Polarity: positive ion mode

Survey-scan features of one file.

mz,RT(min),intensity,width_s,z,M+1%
139.030,2.36,2.6e1,5,-,-
141.956,2.38,4.0e1,26,-,-
318.163,2.38,2.8e1,3,-,-
314.169,2.38,2.2e1,4,-,-
186.951,2.38,1.8e1,9,-,-
459.195,2.39,3.2e1,3,-,-
113.962,2.40,4.2e1,17,-,-
158.958,2.41,7.6e1,24,-,-
321.089,2.42,4.9e1,5,-,-
121.083,2.42,3.7e1,3,-,-
305.108,2.43,6.4e1,4,-,-
375.184,2.44,2.3e1,5,-,-
169.044,2.44,6.2e1,3,-,-
187.053,2.45,3.2e1,5,-,-
338.095,2.49,2.7e1,3,-,-
286.169,2.49,3.6e1,3,-,-
116.065,2.51,1.8e1,4,-,-
149.055,2.55,6.6e1,4,-,-
103.052,2.55,6.4e1,3,-,-
166.394,2.55,6.1e1,3,-,-
120.345,2.55,4.0e1,2,-,-
107.047,2.55,2.5e1,3,-,-
745.352,2.55,5.0e1,5,-,-
745.362,2.59,5.5e1,4,-,-
434.149,2.60,7.7e1,7,-,-
338.092,2.60,4.4e1,6,-,-
368.085,2.61,6.3e1,3,-,-
332.173,2.61,3.0e1,3,-,-
295.123,2.62,3.4e1,3,-,-
130.961,2.62,3.4e1,4,-,-
215.130,2.62,2.2e1,5,-,-
111.015,2.62,2.0e1,3,-,-
317.170,2.63,4.8e1,3,-,-
186.951,2.63,2.4e1,4,-,-
169.044,2.64,6.2e1,3,-,-
370.988,2.64,2.3e1,3,-,-
369.990,2.65,5.7e1,4,-,-
128.951,2.65,4.4e1,5,-,-
261.039,2.65,3.5e1,4,-,-
217.100,2.66,5.0e1,3,-,-
227.099,2.66,4.5e1,3,-,-
137.021,2.66,2.2e1,4,-,-
249.120,2.66,4.8e1,4,-,-
382.154,2.66,4.5e1,3,-,-
155.031,2.66,3.1e1,4,-,-
282.142,2.67,5.2e1,2,-,-
441.138,2.70,4.4e1,3,-,-
422.149,2.71,5.2e1,8,-,-
186.949,2.71,2.7e1,6,-,-
132.100,2.72,2.0e1,4,-,-
201.119,2.73,3.7e1,3,-,-
279.127,2.74,7.6e1,2,-,-
128.948,2.74,4.8e1,10,-,-
171.027,2.76,3.9e1,3,-,-
111.018,2.77,1.9e1,16,-,-
166.087,2.77,1.8e1,6,-,-
260.155,2.78,7.0e1,4,-,-
243.132,2.78,5.5e1,3,-,-
159.027,2.78,4.7e1,7,-,-
322.203,2.78,3.5e1,4,-,-
516.221,2.78,3.5e1,6,-,-
331.186,2.78,2.0e1,6,-,-
112.069,2.79,1.7e1,4,-,-
158.957,2.80,8.8e1,25,-,-
223.096,2.80,2.1e1,3,-,-
288.183,2.80,1.8e1,3,-,-
346.191,2.84,2.0e1,4,-,-
132.099,2.86,4.3e1,4,-,-
189.116,2.87,6.8e1,3,-,-
816.398,2.88,2.3e1,4,-,-
401.196,2.88,1.9e1,5,-,-
128.948,2.88,3.9e1,11,-,-
231.168,2.90,8.3e1,4,-,-
363.159,2.90,4.7e1,4,-,-
288.185,2.90,1.9e1,4,-,-
363.154,2.91,6.7e1,4,-,-
247.124,2.92,5.0e1,4,-,-
335.100,2.93,5.2e1,3,-,-
135.100,2.93,6.4e1,3,-,-
342.202,2.93,3.6e1,4,-,-
229.150,2.94,5.6e1,6,-,-
168.060,2.94,3.2e1,4,-,-
213.154,2.95,2.2e1,5,-,-
111.014,2.97,1.8e1,4,-,-
461.230,2.99,1.7e1,4,-,-
146.058,3.03,2.5e1,4,-,-
128.951,3.04,3.6e1,7,-,-
502.119,3.05,7.5e1,3,-,-
206.039,3.07,4.9e1,3,-,-
253.115,3.09,7.9e1,2,-,-
434.159,3.10,2.7e1,2,-,-
332.212,3.10,3.8e1,3,-,-
757.160,3.11,8.7e1,3,-,-
265.148,3.12,5.4e1,2,-,-
157.080,3.12,2.6e1,3,-,-
379.123,3.13,3.7e1,3,-,-
111.017,3.14,2.6e1,4,-,-
320.166,3.14,1.9e1,4,-,-
186.955,3.15,3.1e1,11,-,-
128.947,3.16,3.4e1,2,-,-
623.194,3.18,5.7e1,3,-,-
146.056,3.20,6.9e1,3,-,-
159.087,3.20,3.0e1,3,-,-
140.040,3.22,2.9e1,4,-,-
249.070,3.23,8.5e1,3,-,-
353.078,3.23,8.4e1,3,-,-
483.035,3.23,6.8e1,3,-,-
113.058,3.24,2.3e1,3,-,-
237.117,3.25,6.5e1,3,-,-
787.160,3.25,5.3e1,4,-,-
342.198,3.28,2.6e1,3,-,-
360.215,3.29,3.0e1,3,-,-
494.152,3.30,4.5e1,3,-,-
277.108,3.31,5.2e1,3,-,-
141.957,3.31,3.8e1,4,-,-
171.061,3.32,6.7e1,2,-,-
265.149,3.34,7.6e1,2,-,-
757.202,3.35,6.4e1,3,-,-
130.964,3.35,4.7e1,59,-,-
604.159,3.35,2.7e1,3,-,-
186.949,3.35,2.5e1,9,-,-
581.136,3.37,5.0e1,5,1,47
263.133,3.37,3.7e1,4,-,-
599.142,3.38,7.0e1,4,-,-
524.721,3.38,3.7e1,3,-,-
389.230,3.39,3.1e1,3,-,-
552.239,3.40,3.5e1,2,-,-
551.911,3.41,4.2e1,3,-,-
341.128,3.42,2.7e1,3,-,-
449.150,3.43,5.5e1,3,-,-
395.115,3.43,2.0e1,3,-,-
186.951,3.46,3.0e1,6,-,-
128.949,3.48,4.9e1,24,-,-
374.225,3.50,5.2e1,4,-,-
611.142,3.51,8.1e1,4,-,-
113.961,3.51,5.6e1,74,-,-
341.129,3.53,1.8e1,4,-,-
117.089,3.55,6.4e1,3,-,-
163.093,3.55,6.3e1,3,-,-
703.197,3.55,4.3e1,3,-,-
127.072,3.56,5.5e1,3,-,-
342.172,3.56,2.5e1,3,-,-
377.170,3.58,3.2e1,6,-,-
627.090,3.60,2.6e1,6,-,-
580.121,3.61,5.1e1,4,-,-
563.122,3.61,4.9e1,2,-,-
427.150,3.63,5.6e1,4,-,-
130.158,3.63,2.9e1,3,-,-
437.166,3.66,2.6e1,7,-,-
727.192,3.67,5.0e1,5,-,-
655.159,3.70,3.7e1,5,-,-
263.138,3.70,4.2e1,4,-,-
147.044,3.70,4.1e1,3,-,-
186.952,3.70,2.8e1,15,-,-
437.186,3.72,8.2e1,3,-,-
141.956,3.73,3.7e1,22,-,-
130.965,3.74,4.5e1,23,-,-
128.949,3.75,4.2e1,9,-,-
668.334,3.76,2.4e1,4,-,-
452.157,3.78,3.1e1,3,-,-
635.062,3.79,5.8e1,3,-,-
608.090,3.80,8.9e1,4,-,-
634.044,3.80,6.2e1,7,-,-
680.057,3.80,5.3e1,3,-,-
609.591,3.80,2.7e1,5,-,-
683.058,3.80,1.8e1,3,-,-
585.136,3.81,5.2e1,4,-,-
1184.253,3.81,3.3e1,3,-,-
611.112,3.81,1.8e1,4,-,-
681.058,3.82,4.2e1,5,-,-
177.050,3.83,2.8e1,4,-,-
727.180,3.84,3.2e1,3,-,-
141.086,3.84,2.0e1,3,-,-
128.952,3.86,3.8e1,5,-,-
608.081,3.86,2.3e1,4,-,-
207.134,3.87,5.2e1,4,-,-
189.122,3.87,3.0e1,2,-,-
773.190,3.88,2.7e1,4,-,-
379.148,3.88,2.4e1,5,-,-
568.143,3.89,5.3e1,2,-,-
379.154,3.89,3.2e1,3,-,-
130.965,3.90,4.6e1,5,-,-
458.212,3.91,7.3e1,2,-,-
463.174,3.92,6.7e1,4,-,-
1223.294,3.92,6.6e1,2,-,-
641.110,3.92,2.8e1,5,-,-
659.134,3.92,2.1e1,4,-,-
625.128,3.93,2.7e1,4,-,-
442.106,3.93,1.9e1,5,-,-
634.132,3.94,4.2e1,5,-,-
649.093,3.94,4.1e1,3,-,-
545.028,3.94,3.0e1,4,-,-
640.261,3.97,5.5e1,5,-,-
325.133,3.97,4.2e1,4,-,-
422.149,3.98,8.8e1,4,-,-
111.016,3.98,3.3e1,9,-,-
582.140,3.99,6.9e1,7,-,-
130.965,4.00,4.7e1,7,-,-
596.148,4.00,2.4e1,3,-,-
113.963,4.01,4.9e1,7,-,-
338.055,4.01,3.0e1,4,-,-
378.158,4.02,1.8e1,2,-,-
209.145,4.03,6.7e1,2,-,-
661.290,4.03,2.2e1,4,-,-
227.159,4.03,1.7e1,4,-,-
141.957,4.03,3.3e1,3,-,-
155.064,4.03,2.6e1,4,-,-
403.252,4.03,2.5e1,4,-,-
127.071,4.04,3.3e1,3,-,-
128.947,4.04,3.0e1,4,-,-
664.052,4.05,5.2e1,4,-,-
619.056,4.05,4.9e1,3,-,-
591.588,4.05,4.1e1,3,-,-
416.225,4.05,3.3e1,4,-,-
667.091,4.05,2.6e1,3,-,-
1747.322,4.06,7.1e1,3,-,-
665.056,4.06,4.8e1,3,-,-
1748.301,4.06,4.4e1,3,-,-
1697.395,4.06,4.2e1,4,-,-
1153.264,4.06,3.5e1,4,-,-
1151.256,4.07,8.8e1,3,-,-
445.107,4.07,3.9e1,4,-,-
1749.342,4.07,3.3e1,3,-,-
1862.937,4.08,3.1e1,2,-,-
1521.261,4.08,5.3e1,3,-,-
925.175,4.09,5.2e1,3,-,-
787.206,4.10,8.2e1,4,1,49
434.005,4.10,8.1e1,4,1,27
677.116,4.10,7.2e1,2,-,-
479.045,4.10,3.1e1,4,-,-
478.552,4.10,2.1e1,4,-,-
610.242,4.11,6.3e1,7,-,-
470.239,4.11,2.4e1,4,-,-
159.096,4.14,7.0e1,3,-,-
758.207,4.14,2.0e1,2,-,-
773.166,4.15,3.7e1,3,-,-
619.064,4.16,2.6e1,5,-,-
568.151,4.17,8.2e1,4,-,-
533.148,4.17,2.2e1,3,-,-
588.136,4.17,1.8e1,4,-,-
463.193,4.19,1.8e1,7,-,-
177.108,4.19,3.2e1,5,-,-
375.118,4.20,5.6e1,4,-,-
323.989,4.20,2.3e1,2,-,-
577.136,4.22,4.2e1,4,-,-
694.054,4.22,2.7e1,4,-,-
493.115,4.23,7.3e1,3,-,-
634.201,4.24,4.9e1,4,-,-
186.954,4.24,2.8e1,13,-,-
610.252,4.25,5.1e1,4,-,-
488.080,4.27,1.8e1,3,-,-
618.126,4.28,4.4e1,3,-,-
595.727,4.29,6.9e1,3,-,-
597.725,4.29,4.0e1,5,-,-
633.109,4.29,3.8e1,5,-,-
1212.273,4.29,3.8e1,3,-,-
598.573,4.29,2.7e1,5,-,-
757.192,4.29,2.0e1,4,-,-
552.301,4.30,7.6e1,4,-,-
1785.442,4.30,2.4e1,2,-,-
738.043,4.30,2.2e1,3,-,-
636.222,4.30,7.6e1,3,-,-
918.356,4.30,1.8e1,6,-,-
787.211,4.34,2.4e1,4,-,-
611.141,4.35,3.2e1,3,-,-
141.954,4.35,3.1e1,9,-,-
359.223,4.35,2.2e1,4,-,-
401.158,4.35,2.2e1,4,-,-
128.950,4.36,4.1e1,13,-,-
452.221,4.36,2.3e1,3,-,-
537.206,4.38,1.9e1,5,1,46
536.216,4.39,5.8e1,3,-,-
779.163,4.39,4.8e1,3,-,-
337.049,4.40,5.9e1,4,-,-
209.073,4.40,1.9e1,3,-,-
755.141,4.41,2.8e1,4,-,-
316.213,4.41,2.6e1,3,-,-
143.105,4.41,4.3e1,3,-,-
809.158,4.41,4.2e1,6,-,-
373.234,4.41,4.0e1,5,-,-
1573.366,4.42,5.7e1,2,1,87
625.527,4.42,3.9e1,4,-,-
1465.261,4.42,3.7e1,3,-,-
623.109,4.42,3.5e1,4,-,-
843.094,4.42,1.8e1,4,-,-
1302.226,4.43,6.6e1,3,-,-
802.161,4.43,4.2e1,4,1,65
219.098,4.44,5.4e1,3,-,-
579.151,4.45,6.5e1,8,-,-
559.046,4.45,2.7e1,2,-,-
577.138,4.46,2.6e1,4,-,-
556.165,4.46,2.0e1,2,-,-
468.227,4.47,8.6e1,3,-,-
565.134,4.48,5.7e1,10,-,-
611.147,4.48,4.9e1,6,-,-
737.389,4.48,4.1e1,5,-,-
581.159,4.48,2.0e1,3,-,-
737.738,4.49,2.0e1,5,-,-
737.059,4.50,6.4e1,5,-,-
130.965,4.51,5.2e1,13,-,-
128.952,4.52,3.6e1,4,-,-
802.212,4.52,4.9e1,4,-,-
577.139,4.52,3.0e1,4,-,-
128.948,4.53,3.8e1,7,-,-
705.110,4.54,2.2e1,3,-,-
593.180,4.55,7.9e1,4,-,-
597.148,4.55,2.8e1,4,-,-
235.173,4.55,2.4e1,6,-,-
147.042,4.55,1.8e1,5,-,-
711.151,4.56,2.9e1,5,-,-
211.090,4.56,1.8e1,7,-,-
497.211,4.57,3.1e1,3,-,-
111.980,4.57,1.8e1,10,-,-
757.178,4.58,7.3e1,2,-,-
758.194,4.58,3.8e1,3,-,-
609.170,4.59,6.0e1,3,-,-
302.196,4.59,5.0e1,4,-,-
141.958,4.60,4.0e1,8,-,-
788.212,4.60,3.6e1,7,-,-
143.116,4.60,2.2e1,3,-,-
581.134,4.62,6.6e1,4,-,-
363.136,4.63,5.1e1,4,-,-
481.217,4.63,3.4e1,3,-,-
163.128,4.63,7.1e1,4,-,-
342.200,4.63,5.6e1,4,-,-
647.303,4.63,2.3e1,3,-,-
107.068,4.63,2.2e1,4,-,-
626.175,4.65,3.9e1,4,-,-
593.132,4.66,8.5e1,3,-,-
409.113,4.66,2.2e1,3,-,-
175.068,4.66,2.0e1,3,-,-
545.178,4.66,1.8e1,4,-,-
137.057,4.67,7.2e1,4,-,-
609.161,4.68,7.4e1,3,-,-
331.144,4.70,7.8e1,3,-,-
130.966,4.72,4.9e1,4,-,-
141.957,4.73,3.8e1,11,-,-
423.121,4.73,2.3e1,3,-,-
130.962,4.74,5.6e1,17,-,-
316.041,4.74,3.4e1,5,-,-
735.884,4.74,2.3e1,3,2,87
186.954,4.74,3.5e1,10,-,-
699.059,4.75,2.1e1,2,-,-
344.245,4.76,4.3e1,3,-,-
596.165,4.76,2.5e1,4,-,-
578.148,4.78,2.7e1,5,-,-
128.949,4.79,5.1e1,11,-,-
343.105,4.79,1.9e1,4,-,-
577.147,4.81,7.6e1,9,-,-
757.995,4.82,2.9e1,2,-,-
596.150,4.82,2.6e1,4,-,-
207.058,4.83,6.7e1,3,-,-
147.042,4.85,5.0e1,5,-,-
815.178,4.85,4.7e1,2,1,65
855.112,4.85,8.3e1,3,-,-
856.126,4.85,4.6e1,4,-,-
812.655,4.85,3.2e1,3,2,92
209.149,4.85,2.9e1,3,-,-
817.210,4.85,2.8e1,3,-,-
1571.393,4.87,7.6e1,3,-,-
495.133,4.87,6.3e1,5,-,-
1625.306,4.87,5.3e1,3,-,-
195.062,4.87,3.8e1,3,-,-
211.128,4.88,3.6e1,4,-,-
827.119,4.89,3.8e1,4,-,-
771.821,4.89,3.5e1,4,-,-
798.146,4.89,3.4e1,4,2,65
565.134,4.89,2.4e1,4,-,-
648.067,4.90,3.4e1,3,-,-
413.050,4.90,3.0e1,5,-,-
625.159,4.90,6.6e1,3,-,-
341.129,4.92,2.4e1,4,-,-
463.116,4.93,5.1e1,3,1,38
851.230,4.93,4.8e1,6,-,-
128.947,4.93,4.5e1,8,-,-
607.144,4.93,2.7e1,4,-,-
225.070,4.95,7.5e1,3,-,-
433.065,4.95,7.0e1,4,-,-
712.229,4.95,4.4e1,2,-,-
141.954,4.95,3.7e1,8,-,-
624.261,4.96,4.5e1,6,-,-
321.057,4.96,2.7e1,4,-,-
355.109,4.96,7.3e1,4,-,-
331.155,4.96,4.0e1,4,-,-
579.150,4.97,7.8e1,3,-,-
581.139,4.97,5.3e1,4,-,-
495.118,4.97,4.6e1,4,1,40
111.017,4.97,4.2e1,19,-,-
141.958,5.00,4.1e1,8,-,-
130.964,5.01,5.9e1,21,-,-
113.961,5.01,5.3e1,39,-,-
596.150,5.01,2.2e1,3,-,-
510.214,5.02,8.8e1,4,-,-
569.808,5.02,6.9e1,4,-,-
189.085,5.03,7.6e1,4,-,-
207.093,5.03,6.2e1,5,-,-
661.164,5.04,6.1e1,4,-,-
565.129,5.04,2.8e1,5,-,-
594.257,5.05,8.4e1,15,-,-
331.078,5.07,4.5e1,3,-,-
